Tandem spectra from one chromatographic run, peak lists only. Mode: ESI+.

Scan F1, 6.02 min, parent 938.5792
# MZ	Relative
184.0736	11.2
744.5533	100.0
938.5776	28.0

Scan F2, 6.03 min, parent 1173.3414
# MZ	Relative
184.0739	9.4
751.5622	4.4
756.5638	8.1
757.5501	4.7
758.5519	3.6
780.5471	3.5
782.5671	100.0
783.5658	28.5
784.5729	11.3
804.5410	6.0
805.5585	3.5
806.5615	7.5
806.5881	4.1
807.5711	8.2
808.5772	4.3

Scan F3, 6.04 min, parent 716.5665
# MZ	Relative
184.0734	93.2
185.0738	3.4
252.2696	4.9
264.2670	33.5
282.2809	4.0
506.4884	4.2
518.4922	39.7
520.4948	3.8
536.5013	47.6
554.5330	5.5
573.5013	3.9
575.4972	39.6
698.5538	100.0
707.5326	4.1
714.2471	5.0

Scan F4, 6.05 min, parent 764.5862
# MZ	Relative
184.0733	34.3
337.2734	7.1
623.5024	68.8
706.5374	100.0

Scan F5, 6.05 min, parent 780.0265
# MZ	Relative
184.0742	100.0
596.4773	5.6
720.4752	5.0
721.4742	3.4

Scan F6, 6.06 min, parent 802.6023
# MZ	Relative
184.0736	19.2
219.1746	6.9
619.4684	22.5
743.4600	22.0
744.5540	100.0

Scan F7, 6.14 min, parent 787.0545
# MZ	Relative
105.0855	4.8
184.0738	49.8
185.0768	11.7
186.0751	8.0
187.0717	4.8
472.2533	20.3
478.3223	19.7
528.5094	20.1
550.3232	6.8
623.4892	5.8
727.4528	3.1
729.5555	9.4
729.5879	37.8
729.6508	3.1
732.5605	6.3
745.5459	9.6
787.0611	100.0

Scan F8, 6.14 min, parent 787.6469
# MZ	Relative
184.0749	46.1
478.3276	3.8
646.4905	3.2
727.5432	5.5
727.5745	11.5
728.4699	5.5
729.5914	100.0

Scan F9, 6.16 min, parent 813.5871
# MZ	Relative
184.0743	29.7
341.3123	6.5
342.3123	5.4
496.3432	7.7
550.3120	3.9
550.3372	3.1
627.5191	3.9
627.5471	4.4
628.5386	100.0
630.5059	4.3
630.5329	7.4
754.5107	5.9
755.5805	7.6
806.5634	58.9

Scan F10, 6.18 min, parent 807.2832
# MZ	Relative
86.0980	4.1
125.0003	9.8
184.0733	100.0
184.9633	5.9
185.0759	26.5
496.3370	3.1
804.9838	14.7

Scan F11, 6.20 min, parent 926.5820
# MZ	Relative
184.0730	10.9
732.5511	100.0
828.5426	4.0
926.5794	27.6

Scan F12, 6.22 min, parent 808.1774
# MZ	Relative
125.0002	4.7
184.0738	100.0
185.0766	28.6
186.0781	7.6
805.9758	5.3

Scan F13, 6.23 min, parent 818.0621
# MZ	Relative
184.0730	37.7
185.0760	5.1
758.5704	7.4
759.5702	100.0
760.5719	29.6
782.5516	3.6
783.5652	7.4
806.5682	15.9
807.5803	15.9

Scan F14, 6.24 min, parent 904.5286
# MZ	Relative
184.0728	3.7
184.0855	1.5
304.0720	2.4
478.3256	1.9
601.5343	1.7
623.4988	1.7
627.5359	41.5
782.5488	4.4
783.5418	1.9
887.5412	5.7
887.6030	10.0
904.5371	100.0

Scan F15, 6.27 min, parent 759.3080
# MZ	Relative
86.0979	4.2
125.0004	10.1
184.0732	100.0
184.8501	3.8
184.9629	6.5
185.0755	30.2
496.3378	3.5
497.3402	3.7
757.1385	14.2

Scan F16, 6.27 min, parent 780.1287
# MZ	Relative
184.0732	54.5
185.0758	7.8
597.4828	7.8
721.4763	10.2
758.5664	65.4
759.5699	100.0
760.5739	53.5
761.5770	3.0

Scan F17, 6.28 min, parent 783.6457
# MZ	Relative
86.0978	4.3
125.0001	10.0
184.0732	100.0
184.8505	4.0
184.9632	7.5
185.0756	38.4
496.3387	3.9
497.3412	4.5
781.0608	18.1

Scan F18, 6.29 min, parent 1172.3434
# MZ	Relative
184.0743	17.6
185.0758	6.7
479.3229	4.5
621.4890	3.6
745.4520	4.7
745.4886	3.2
758.5676	34.8
759.5898	6.0
780.5471	36.0
781.5491	5.9
782.5613	53.0
782.6081	5.2
783.5735	34.6
793.6266	3.1
804.5511	100.0
804.6361	4.5
805.5453	10.1
1172.3301	26.9

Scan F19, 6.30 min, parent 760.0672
# MZ	Relative
86.0980	3.7
125.0002	8.1
184.0737	100.0
185.0764	32.7
186.0777	4.7
757.1367	5.0

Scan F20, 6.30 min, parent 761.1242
# MZ	Relative
124.9999	4.5
184.0738	100.0
185.0766	37.6
186.0779	18.5

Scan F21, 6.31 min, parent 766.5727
# MZ	Relative
184.0736	33.3
581.5401	5.0
623.5005	3.8
624.5065	6.1
625.5097	41.4
758.5683	100.0
766.5651	84.4

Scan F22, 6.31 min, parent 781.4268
# MZ	Relative
146.9816	10.3
184.0735	100.0
185.0753	7.3
575.4953	4.2
576.5093	14.6
597.4868	16.9
598.4855	62.2
621.4871	9.4
721.4779	18.4
722.4816	80.3
745.4764	9.2
758.5676	56.7
759.5715	23.5
760.5752	27.2
761.5793	17.2
762.5845	4.8

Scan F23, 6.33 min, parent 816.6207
# MZ	Relative
184.0735	15.4
758.5681	100.0
816.6206	14.9

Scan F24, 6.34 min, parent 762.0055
# MZ	Relative
124.9999	4.6
184.0737	100.0
185.0766	39.9
186.0781	30.7
187.0801	5.0
759.1365	3.6

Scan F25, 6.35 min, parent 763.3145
# MZ	Relative
184.0735	100.0
185.0764	50.2
186.0785	61.8
187.0812	23.0
188.0804	6.1

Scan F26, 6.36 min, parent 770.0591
# MZ	Relative
184.0736	12.0
579.5328	16.2
580.5381	100.0
581.5396	37.3
597.4852	3.4
721.4796	4.2
752.5533	5.6
753.5615	3.1
758.5674	25.3
759.5709	25.3
770.0595	3.0

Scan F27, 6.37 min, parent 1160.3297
# MZ	Relative
184.0733	9.3
721.4717	9.0
746.5482	4.4
758.5696	83.6
759.5601	17.3
760.5688	5.5
770.5583	5.4
780.5482	100.0
781.5443	16.7
781.5704	15.8
782.5714	43.2
804.5526	41.9
804.5918	7.9
805.5531	6.1
808.5895	4.8
809.5890	3.1
1160.3329	44.2

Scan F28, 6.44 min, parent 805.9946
# MZ	Relative
184.0747	100.0
185.0769	4.3
601.5205	6.4
623.4952	27.9
747.4884	28.1
747.5755	16.2
784.5832	64.7
785.5880	76.5
786.5829	34.3

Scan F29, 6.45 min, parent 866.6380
# MZ	Relative
184.0745	10.8
808.5826	100.0
866.6352	16.6

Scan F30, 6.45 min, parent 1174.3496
# MZ	Relative
184.0752	11.6
746.5662	27.2
747.4964	5.7
747.5650	3.6
758.5659	34.8
759.5676	7.4
780.5452	26.1
780.5966	3.5
781.5592	4.9
782.5659	13.7
783.5613	5.2
784.5796	100.0
785.5831	9.8
806.5670	55.2
807.5684	8.4
808.5833	12.0
809.5789	4.5
1174.3348	21.5

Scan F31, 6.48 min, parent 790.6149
# MZ	Relative
184.0735	100.0
550.3275	6.7
605.5501	43.8
649.5186	66.3
788.0364	5.0

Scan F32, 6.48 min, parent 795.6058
# MZ	Relative
184.0731	16.6
579.5339	100.0
606.5498	6.5
623.5013	10.3
747.4897	9.9
778.5609	13.1
784.5831	64.1
785.5837	7.9
786.5917	3.6

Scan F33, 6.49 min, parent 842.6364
# MZ	Relative
184.0737	13.2
784.5826	100.0
842.6338	14.6

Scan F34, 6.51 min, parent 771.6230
# MZ	Relative
184.0730	100.0
185.0768	18.3
186.0787	3.2
582.5413	8.6
602.5277	3.0
630.5288	4.2
716.5145	5.1
716.5579	5.0
757.5535	3.9
758.5747	79.1
759.5749	8.1
766.5806	4.1
767.5889	9.2

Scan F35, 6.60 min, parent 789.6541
# MZ	Relative
184.0734	30.9
606.4951	5.7
730.4853	30.5
731.6026	100.0
772.5898	4.0
784.5845	4.0

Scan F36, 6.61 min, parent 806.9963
# MZ	Relative
146.9818	3.6
184.0735	100.0
185.0770	4.3
601.5176	6.2
623.4993	30.6
624.5013	8.3
747.4917	32.4
748.4900	7.8
784.5825	9.6
785.5881	12.8
786.5833	5.4

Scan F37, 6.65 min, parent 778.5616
# MZ	Relative
184.0730	19.9
579.5300	5.3
637.5173	100.0
734.5693	3.3
742.5699	3.9
743.5816	3.0
766.5827	7.5
767.5687	5.1
768.5848	5.4
772.5854	11.6
773.5842	3.5

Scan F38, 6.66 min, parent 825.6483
# MZ	Relative
184.0727	18.5
766.5711	7.2
767.5766	100.0

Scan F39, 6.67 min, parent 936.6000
# MZ	Relative
184.0727	10.1
742.5730	100.0
936.5961	28.1

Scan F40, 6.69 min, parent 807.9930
# MZ	Relative
184.0728	100.0
806.0203	3.5

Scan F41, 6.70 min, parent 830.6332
# MZ	Relative
184.0725	19.8
647.4978	5.5
760.5861	3.0
771.4957	3.3
772.5790	100.0

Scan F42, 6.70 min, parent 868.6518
# MZ	Relative
184.0727	13.4
810.6014	100.0
868.6465	16.4

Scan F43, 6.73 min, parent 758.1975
# MZ	Relative
124.9998	3.1
184.0738	100.0
185.0766	9.4
756.1674	3.6

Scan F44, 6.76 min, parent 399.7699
# MZ	Relative
86.0973	3.2
125.0026	3.2
163.0185	4.4
295.1953	14.4
321.2095	100.0
322.2149	5.1
339.2253	9.0
399.7706	20.3

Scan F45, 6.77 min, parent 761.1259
# MZ	Relative
86.0989	4.6
125.0016	10.2
184.0744	100.0
184.9644	5.3
185.0767	16.0
496.3391	3.3
758.1452	4.5
759.1450	5.6

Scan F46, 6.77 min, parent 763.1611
# MZ	Relative
125.0008	4.6
184.0746	100.0
185.0776	33.7
186.0785	17.9

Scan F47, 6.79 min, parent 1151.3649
# MZ	Relative
184.0735	8.5
599.5004	3.7
723.4908	6.8
760.5809	77.8
761.5845	12.8
782.5613	100.0
783.5634	10.1
834.5906	6.4
1151.3622	23.5

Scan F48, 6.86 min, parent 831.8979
# MZ	Relative
184.0739	52.6
185.0769	3.8
648.5718	6.1
649.5185	21.1
772.5643	6.7
773.5059	17.4
810.5995	93.8
811.6036	100.0
812.6092	13.6

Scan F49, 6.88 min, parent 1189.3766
# MZ	Relative
184.0757	22.6
748.5895	14.4
758.5767	6.7
760.5807	28.4
770.6049	24.5
771.6187	14.2
772.6039	6.7
782.5685	42.5
786.6008	87.1
787.6055	38.9
788.6128	5.6
808.5834	49.0
809.5939	17.6
810.5991	100.0
811.6003	15.9
832.5795	53.9
833.5876	7.5
1189.3756	58.2

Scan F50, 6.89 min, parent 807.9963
# MZ	Relative
184.0740	51.8
185.0764	5.4
625.5180	3.5
749.5093	4.7
786.6004	81.0
787.6018	100.0
788.6069	39.7

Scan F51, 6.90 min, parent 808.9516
# MZ	Relative
125.0014	3.0
146.9833	6.9
184.0735	100.0
185.0777	5.3
603.5344	18.6
625.5115	68.6
626.5213	3.9
749.5042	75.7
750.5078	7.0
786.6093	26.0
787.6071	38.4
788.6053	26.8
789.6066	18.6

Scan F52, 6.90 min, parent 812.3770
# MZ	Relative
125.0001	5.0
184.0739	100.0
185.0766	42.4
186.0780	17.4
810.0000	10.3

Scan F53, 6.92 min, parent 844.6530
# MZ	Relative
184.0739	13.4
786.5994	100.0
844.6493	17.0

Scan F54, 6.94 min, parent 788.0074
# MZ	Relative
86.0980	3.9
125.0006	9.9
184.0735	100.0
184.9634	4.5
185.0762	32.0
785.0779	8.6

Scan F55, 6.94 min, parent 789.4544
# MZ	Relative
125.0000	3.1
184.0736	100.0
185.0765	44.2
186.0777	32.2
187.0801	4.7
787.0785	7.4

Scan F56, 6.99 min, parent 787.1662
# MZ	Relative
86.0984	3.7
125.0012	8.1
184.0746	100.0
184.9642	3.1
185.0772	16.7
784.0751	4.4
785.0823	6.2

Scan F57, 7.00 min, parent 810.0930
# MZ	Relative
125.0004	3.1
184.0745	100.0
750.5113	3.7
807.9960	4.7
808.5847	3.1

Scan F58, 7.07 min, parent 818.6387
# MZ	Relative
184.0740	56.4
759.5284	8.8
760.5837	100.0

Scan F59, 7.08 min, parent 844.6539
# MZ	Relative
184.0740	11.5
786.5980	100.0
844.6484	16.6

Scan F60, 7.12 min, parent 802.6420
# MZ	Relative
184.0739	22.9
744.5883	100.0

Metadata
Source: Homo sapiens
Study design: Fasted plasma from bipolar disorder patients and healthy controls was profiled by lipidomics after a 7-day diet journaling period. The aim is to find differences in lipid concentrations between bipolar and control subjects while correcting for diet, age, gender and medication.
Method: positive mode QTOF
Material: fasted plasma
Clinical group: bipolar disorder (type I)
Study: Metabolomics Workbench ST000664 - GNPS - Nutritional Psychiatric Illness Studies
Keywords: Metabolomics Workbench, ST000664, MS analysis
